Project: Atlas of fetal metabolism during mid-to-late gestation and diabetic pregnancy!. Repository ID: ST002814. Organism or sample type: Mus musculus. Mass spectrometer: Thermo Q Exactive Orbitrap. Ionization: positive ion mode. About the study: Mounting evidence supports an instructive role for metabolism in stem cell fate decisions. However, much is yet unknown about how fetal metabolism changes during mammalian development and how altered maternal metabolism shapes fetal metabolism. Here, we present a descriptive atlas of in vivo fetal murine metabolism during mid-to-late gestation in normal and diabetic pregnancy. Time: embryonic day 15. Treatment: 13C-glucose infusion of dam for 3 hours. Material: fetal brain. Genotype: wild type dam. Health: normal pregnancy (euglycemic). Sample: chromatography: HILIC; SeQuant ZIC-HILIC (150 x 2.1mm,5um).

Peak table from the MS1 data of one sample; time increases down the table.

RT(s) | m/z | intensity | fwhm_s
579 | 260.052 | 5.1e4 | 23
579 | 152.056 | 5.1e4 | 20
579 | 871.060 | 3.6e4 | 13
579 | 621.945 | 2.5e4 | 50
579 | 484.275 | 2.1e4 | 20
579 | 993.505 | 1.9e4 | 40
579 | 148.114 | 1.7e4 | 23
579 | 681.068 | 1.6e4 | 20
579 | 274.014 | 1.6e4 | 13
579 | 505.083 | 1.5e4 | 17
579 | 386.231 | 1.4e4 | 16
579 | 176.037 | 1.2e4 | 13
579 | 442.042 | 9.8e3 | 13
583 | 104.120 | 2.5e5 | 16
583 | 104.104 | 1.7e5 | 29
583 | 621.443 | 1.3e5 | 50
583 | 177.050 | 7.1e4 | 16
583 | 621.694 | 6.8e4 | 40
583 | 178.054 | 3.1e4 | 13
583 | 380.165 | 2.6e4 | 13
583 | 750.068 | 2.4e4 | 20
583 | 828.589 | 2.4e4 | 50
583 | 624.093 | 1.3e4 | 13
583 | 214.971 | 9.8e3 | 49
583 | 394.188 | 7.5e3 | 71
586 | 278.063 | 2.7e5 | 20
586 | 261.036 | 1.7e5 | 23
586 | 709.791 | 1.3e5 | 37
586 | 375.114 | 1.0e5 | 20
586 | 621.569 | 9.7e4 | 37
586 | 283.018 | 8.4e4 | 20
586 | 243.026 | 7.4e4 | 23
586 | 225.015 | 6.4e4 | 16
586 | 709.647 | 4.7e4 | 47
586 | 281.073 | 3.9e4 | 16
586 | 284.083 | 3.1e4 | 16
586 | 322.089 | 2.9e4 | 16
586 | 238.103 | 2.6e4 | 16
586 | 221.149 | 2.3e4 | 30
586 | 503.103 | 1.9e4 | 13
586 | 282.077 | 1.7e4 | 13
586 | 384.092 | 1.6e4 | 30
586 | 744.080 | 1.5e4 | 16
586 | 485.140 | 1.4e4 | 20
586 | 551.952 | 1.3e4 | 33
586 | 286.028 | 1.3e4 | 13
586 | 127.039 | 1.2e4 | 13
589 | 710.077 | 1.6e5 | 43
589 | 710.220 | 1.3e5 | 33
589 | 79.022 | 1.3e5 | 166
589 | 265.111 | 9.2e4 | 36
589 | 710.364 | 8.5e4 | 33
589 | 300.191 | 8.2e4 | 30
589 | 290.145 | 5.8e4 | 20
589 | 277.102 | 4.5e4 | 16
589 | 262.139 | 3.3e4 | 20
589 | 827.753 | 1.7e4 | 47
589 | 444.270 | 1.4e4 | 30
589 | 285.025 | 1.3e4 | 13
589 | 278.211 | 9.7e3 | 137
589 | 122.071 | 8.4e3 | 16
592 | 621.318 | 1.4e5 | 47
592 | 609.187 | 1.3e5 | 17
592 | 212.127 | 1.0e5 | 16
592 | 621.193 | 1.0e5 | 40
592 | 547.164 | 7.2e4 | 17
592 | 488.163 | 6.0e4 | 17
592 | 304.161 | 5.6e4 | 17
592 | 828.088 | 5.5e4 | 43
592 | 276.155 | 5.4e4 | 17
592 | 710.506 | 4.8e4 | 27
592 | 305.037 | 4.8e4 | 23
592 | 305.240 | 4.6e4 | 17
592 | 446.116 | 4.2e4 | 17
592 | 827.922 | 4.0e4 | 40
592 | 812.092 | 3.3e4 | 13
592 | 621.819 | 3.2e4 | 50
592 | 206.152 | 3.1e4 | 17
592 | 462.193 | 3.0e4 | 20
592 | 145.097 | 2.7e4 | 33
592 | 565.126 | 2.5e4 | 13
592 | 569.146 | 2.0e4 | 14
592 | 993.906 | 1.7e4 | 23
592 | 241.081 | 1.5e4 | 14
592 | 454.161 | 1.5e4 | 44
592 | 993.704 | 1.4e4 | 26
592 | 288.978 | 1.3e4 | 44
592 | 140.037 | 1.0e4 | 23
592 | 370.233 | 9.5e3 | 40
592 | 460.166 | 9.2e3 | 17
596 | 343.053 | 2.2e5 | 23
596 | 709.934 | 1.7e5 | 43
596 | 336.139 | 1.1e5 | 20
596 | 475.203 | 8.8e4 | 23
596 | 287.087 | 8.2e4 | 20
596 | 265.055 | 7.7e4 | 33
596 | 263.087 | 7.0e4 | 20
596 | 212.104 | 6.4e4 | 81
596 | 647.143 | 5.3e4 | 14
596 | 117.102 | 5.3e4 | 30
596 | 516.184 | 5.1e4 | 20
596 | 626.214 | 5.1e4 | 14
596 | 612.180 | 5.0e4 | 17
596 | 380.129 | 4.0e4 | 20
596 | 322.124 | 3.9e4 | 20
596 | 70.129 | 3.9e4 | 14
596 | 447.038 | 3.8e4 | 17
596 | 349.061 | 3.1e4 | 17
596 | 158.044 | 2.6e4 | 20
596 | 424.155 | 2.6e4 | 20
596 | 88.039 | 2.5e4 | 14
596 | 834.068 | 1.8e4 | 13
596 | 426.171 | 1.8e4 | 14
596 | 269.076 | 1.7e4 | 14
596 | 384.070 | 1.6e4 | 14
596 | 76.274 | 1.3e4 | 14
596 | 245.077 | 1.3e4 | 23
596 | 441.021 | 1.2e4 | 14
596 | 368.093 | 1.0e4 | 14
599 | 147.113 | 1.1e5 | 34
599 | 404.025 | 9.7e4 | 20
599 | 538.167 | 8.9e4 | 27
599 | 203.183 | 3.0e4 | 23
599 | 284.196 | 2.7e4 | 54
599 | 187.000 | 2.0e4 | 24
599 | 304.960 | 1.8e4 | 20
599 | 426.006 | 1.7e4 | 17
599 | 118.100 | 9.6e3 | 84
602 | 290.098 | 9.1e4 | 20
602 | 257.153 | 8.1e4 | 50
602 | 192.050 | 5.5e4 | 17
602 | 291.082 | 5.2e4 | 17
602 | 330.072 | 4.7e4 | 126
602 | 621.067 | 3.9e4 | 43
602 | 204.147 | 3.1e4 | 24
602 | 252.144 | 2.1e4 | 422
602 | 189.134 | 1.4e4 | 30
602 | 394.145 | 1.2e4 | 17
602 | 262.907 | 1.2e4 | 27
602 | 116.107 | 1.1e4 | 91
602 | 554.140 | 1.1e4 | 14
602 | 300.983 | 8.7e3 | 24
602 | 354.284 | 7.9e3 | 65
606 | 212.091 | 2.4e5 | 51
606 | 308.107 | 2.8e4 | 34
606 | 203.118 | 2.2e4 | 20
606 | 340.080 | 1.9e4 | 17
606 | 203.074 | 1.8e4 | 20
606 | 332.053 | 1.7e4 | 120
606 | 313.063 | 1.7e4 | 14
606 | 828.757 | 1.2e4 | 21
606 | 260.010 | 1.0e4 | 130
606 | 177.054 | 7.2e3 | 27
609 | 212.062 | 1.3e5 | 27
609 | 212.013 | 1.2e5 | 54
609 | 238.038 | 1.2e5 | 21
609 | 212.105 | 7.6e4 | 96
609 | 301.152 | 5.9e4 | 24
609 | 746.097 | 5.9e4 | 17
609 | 537.098 | 1.9e4 | 17
609 | 171.088 | 9.5e3 | 17
609 | 204.086 | 9.4e3 | 86
609 | 118.051 | 9.1e3 | 48
609 | 299.305 | 8.3e3 | 144
609 | 202.107 | 7.8e3 | 107
613 | 309.165 | 1.3e5 | 21
613 | 212.175 | 1.0e5 | 31
613 | 212.011 | 1.0e5 | 14
613 | 399.144 | 6.9e4 | 24
613 | 651.109 | 5.4e4 | 17
613 | 146.165 | 4.4e4 | 21
613 | 828.422 | 4.1e4 | 44
613 | 205.154 | 4.0e4 | 21
613 | 669.077 | 3.9e4 | 17
613 | 355.018 | 2.5e4 | 17
613 | 70.571 | 2.4e4 | 17
613 | 320.108 | 2.0e4 | 21
613 | 171.138 | 1.7e4 | 71
613 | 308.150 | 1.4e4 | 44
613 | 754.176 | 1.4e4 | 13
613 | 83.061 | 1.1e4 | 92
613 | 235.117 | 9.5e3 | 144
613 | 179.048 | 9.0e3 | 44
613 | 333.086 | 8.9e3 | 21
613 | 156.070 | 7.9e3 | 34
613 | 170.129 | 7.5e3 | 17
616 | 100.112 | 2.1e5 | 37
616 | 315.158 | 1.7e5 | 31
616 | 212.130 | 1.5e5 | 34
616 | 590.088 | 9.9e4 | 21
616 | 175.090 | 9.6e4 | 311
616 | 250.050 | 9.0e4 | 24
616 | 382.200 | 4.8e4 | 17
616 | 277.102 | 4.8e4 | 17
616 | 657.122 | 4.6e4 | 17
616 | 519.178 | 4.1e4 | 24
616 | 212.053 | 3.9e4 | 54
616 | 188.115 | 3.3e4 | 17
616 | 375.223 | 3.2e4 | 17
616 | 749.080 | 2.8e4 | 21
616 | 824.245 | 2.7e4 | 17
616 | 612.126 | 1.8e4 | 14
616 | 333.168 | 1.5e4 | 64
616 | 755.094 | 1.5e4 | 17
616 | 308.033 | 1.3e4 | 47
616 | 308.072 | 1.2e4 | 41
616 | 242.157 | 1.0e4 | 146
616 | 184.065 | 9.8e3 | 34
616 | 93.065 | 9.7e3 | 107
616 | 182.081 | 8.8e3 | 65
616 | 311.090 | 8.7e3 | 34
616 | 95.061 | 8.6e3 | 124
616 | 311.199 | 8.1e3 | 14
616 | 188.092 | 6.4e3 | 41
619 | 212.064 | 9.5e4 | 31
619 | 733.106 | 6.0e4 | 21
619 | 342.201 | 2.4e4 | 64
619 | 236.073 | 2.0e4 | 31
619 | 556.137 | 1.6e4 | 14
619 | 387.139 | 1.3e4 | 27
619 | 180.086 | 1.3e4 | 133
619 | 226.107 | 9.8e3 | 68
619 | 166.097 | 9.7e3 | 134
619 | 220.003 | 7.0e3 | 41
619 | 160.133 | 6.8e3 | 100
619 | 330.202 | 6.7e3 | 37
619 | 246.242 | 6.6e3 | 71
619 | 117.139 | 6.6e3 | 100
623 | 263.087 | 2.6e5 | 17
623 | 711.125 | 1.4e5 | 17
623 | 112.087 | 8.8e4 | 82
623 | 249.071 | 4.2e4 | 20
623 | 245.077 | 3.6e4 | 17
623 | 103.087 | 2.2e4 | 31
623 | 212.118 | 1.9e4 | 37
623 | 243.137 | 1.7e4 | 85
623 | 307.947 | 1.1e4 | 44
623 | 213.015 | 8.4e3 | 54
623 | 118.051 | 8.0e3 | 96
623 | 122.060 | 7.8e3 | 103
627 | 248.076 | 1.2e5 | 17
627 | 285.069 | 2.2e4 | 14
627 | 240.915 | 1.0e4 | 17
627 | 363.023 | 7.9e3 | 13
627 | 180.102 | 6.8e3 | 97
630 | 142.938 | 1.2e5 | 21
630 | 250.038 | 7.2e4 | 24
630 | 137.983 | 5.9e4 | 17
630 | 176.961 | 5.0e4 | 24
630 | 252.977 | 4.0e4 | 13
630 | 198.943 | 3.9e4 | 27
630 | 257.932 | 3.8e4 | 13
630 | 262.887 | 3.2e4 | 17
630 | 133.028 | 3.0e4 | 13
630 | 260.001 | 2.7e4 | 24
630 | 248.021 | 2.6e4 | 13
630 | 244.023 | 2.4e4 | 21
630 | 193.988 | 2.3e4 | 24
630 | 183.965 | 2.3e4 | 17
630 | 164.920 | 2.3e4 | 27
630 | 158.912 | 2.3e4 | 20
630 | 218.975 | 1.7e4 | 17
630 | 224.979 | 1.7e4 | 17
630 | 252.044 | 1.6e4 | 24
630 | 318.892 | 1.2e4 | 13
630 | 316.951 | 1.2e4 | 13
630 | 202.997 | 1.1e4 | 17
630 | 300.974 | 1.1e4 | 13
630 | 397.102 | 1.0e4 | 17
630 | 240.956 | 9.8e3 | 20
630 | 314.170 | 9.4e3 | 31
630 | 308.232 | 9.2e3 | 31
630 | 340.027 | 8.7e3 | 21
630 | 118.120 | 7.5e3 | 37
633 | 264.053 | 1.9e4 | 24
633 | 354.025 | 1.1e4 | 14
633 | 262.896 | 9.3e3 | 24
636 | 466.013 | 7.4e4 | 24
636 | 506.958 | 3.5e4 | 24
636 | 152.056 | 1.2e4 | 27
636 | 542.007 | 9.5e3 | 14
636 | 189.123 | 9.0e3 | 82
636 | 270.181 | 8.8e3 | 79
636 | 522.008 | 8.4e3 | 17
636 | 655.118 | 8.1e3 | 17
636 | 177.148 | 7.3e3 | 110
636 | 507.027 | 7.1e3 | 17
636 | 264.159 | 6.7e3 | 93
636 | 128.107 | 6.5e3 | 34
636 | 122.027 | 5.8e3 | 17
636 | 144.138 | 5.5e3 | 17
640 | 502.001 | 1.4e5 | 27
640 | 212.068 | 1.2e5 | 17
640 | 268.066 | 7.0e4 | 17
640 | 205.129 | 4.8e4 | 24
640 | 484.975 | 3.6e4 | 27
640 | 212.016 | 3.6e4 | 37
640 | 269.069 | 2.3e4 | 17
640 | 270.073 | 2.3e4 | 17
640 | 547.971 | 2.2e4 | 27
640 | 189.151 | 1.8e4 | 20
640 | 523.971 | 1.5e4 | 24
640 | 214.074 | 1.4e4 | 14
640 | 189.169 | 1.2e4 | 17
640 | 487.995 | 1.2e4 | 20
640 | 189.153 | 9.9e3 | 17
640 | 173.117 | 6.6e3 | 107
643 | 217.023 | 2.4e5 | 17
643 | 216.019 | 2.3e5 | 17
643 | 230.990 | 1.3e5 | 17
643 | 211.064 | 1.1e5 | 20
643 | 218.026 | 7.2e4 | 17
643 | 296.097 | 4.5e4 | 17
643 | 213.071 | 3.9e4 | 20
643 | 193.034 | 3.3e4 | 20
643 | 219.030 | 2.9e4 | 17
643 | 224.076 | 2.5e4 | 17
643 | 238.092 | 2.3e4 | 20
643 | 299.063 | 2.0e4 | 27
643 | 147.029 | 1.8e4 | 20
643 | 214.646 | 1.6e4 | 23
643 | 298.104 | 1.4e4 | 14
643 | 194.037 | 1.2e4 | 14
643 | 190.157 | 1.2e4 | 20
643 | 254.161 | 1.1e4 | 44
643 | 334.964 | 1.1e4 | 14
643 | 257.033 | 9.8e3 | 17
643 | 136.076 | 6.1e3 | 44
643 | 370.233 | 5.6e3 | 30
643 | 286.201 | 5.6e3 | 30
647 | 297.056 | 6.9e4 | 24
647 | 606.083 | 5.3e4 | 17
647 | 236.998 | 4.9e4 | 27
647 | 264.071 | 3.7e4 | 20
647 | 256.030 | 3.0e4 | 24
647 | 175.144 | 2.7e4 | 24
647 | 298.059 | 2.5e4 | 24
647 | 278.012 | 2.1e4 | 31
647 | 608.090 | 1.9e4 | 17
647 | 286.053 | 1.5e4 | 17
647 | 612.103 | 1.5e4 | 13
647 | 164.128 | 1.4e4 | 41
647 | 239.004 | 1.3e4 | 37
647 | 313.034 | 1.2e4 | 27
647 | 274.040 | 1.2e4 | 24
647 | 354.006 | 1.1e4 | 20
647 | 272.007 | 9.0e3 | 13
647 | 258.037 | 8.6e3 | 17
647 | 300.066 | 8.5e3 | 13
647 | 253.180 | 7.3e3 | 20
650 | 298.187 | 3.4e4 | 34
650 | 238.001 | 1.7e4 | 23
650 | 609.093 | 1.5e4 | 17
650 | 628.065 | 8.6e3 | 13
650 | 252.971 | 8.0e3 | 17
650 | 171.088 | 7.0e3 | 55
653 | 369.249 | 1.7e5 | 27
653 | 185.128 | 3.7e4 | 30
653 | 406.145 | 2.8e4 | 17
653 | 166.050 | 6.4e3 | 51
653 | 150.026 | 6.0e3 | 73
653 | 300.983 | 5.4e3 | 41
657 | 133.102 | 3.1e4 | 27
657 | 213.121 | 1.2e4 | 20
657 | 73.065 | 7.0e3 | 89
660 | 483.991 | 4.6e4 | 27
660 | 179.128 | 3.4e4 | 31
660 | 177.087 | 1.7e4 | 21
660 | 527.033 | 1.3e4 | 14
660 | 212.077 | 1.1e4 | 31
660 | 505.959 | 8.4e3 | 14
660 | 240.170 | 7.8e3 | 90
660 | 81.018 | 7.3e3 | 66
664 | 357.249 | 1.9e5 | 27
664 | 464.080 | 1.7e5 | 17
664 | 306.092 | 1.7e5 | 17
664 | 155.079 | 1.3e5 | 24
664 | 344.184 | 7.8e4 | 24
664 | 328.074 | 6.5e4 | 17
664 | 163.107 | 3.6e4 | 31
664 | 486.062 | 3.4e4 | 17
664 | 177.061 | 3.0e4 | 24
664 | 188.175 | 2.5e4 | 62
664 | 70.066 | 2.1e4 | 28
664 | 196.093 | 1.3e4 | 21
664 | 275.037 | 1.2e4 | 17
664 | 171.053 | 1.2e4 | 62
664 | 195.059 | 1.1e4 | 21
664 | 253.055 | 1.1e4 | 14
664 | 118.100 | 8.8e3 | 59
664 | 156.098 | 7.7e3 | 56
664 | 202.647 | 7.6e3 | 14
664 | 140.021 | 7.1e3 | 103
664 | 505.973 | 7.0e3 | 17
664 | 152.070 | 6.4e3 | 44
664 | 185.117 | 5.9e3 | 49
667 | 133.137 | 5.6e4 | 21
667 | 133.082 | 3.0e4 | 28
667 | 133.060 | 1.6e4 | 38
667 | 212.072 | 1.4e4 | 24
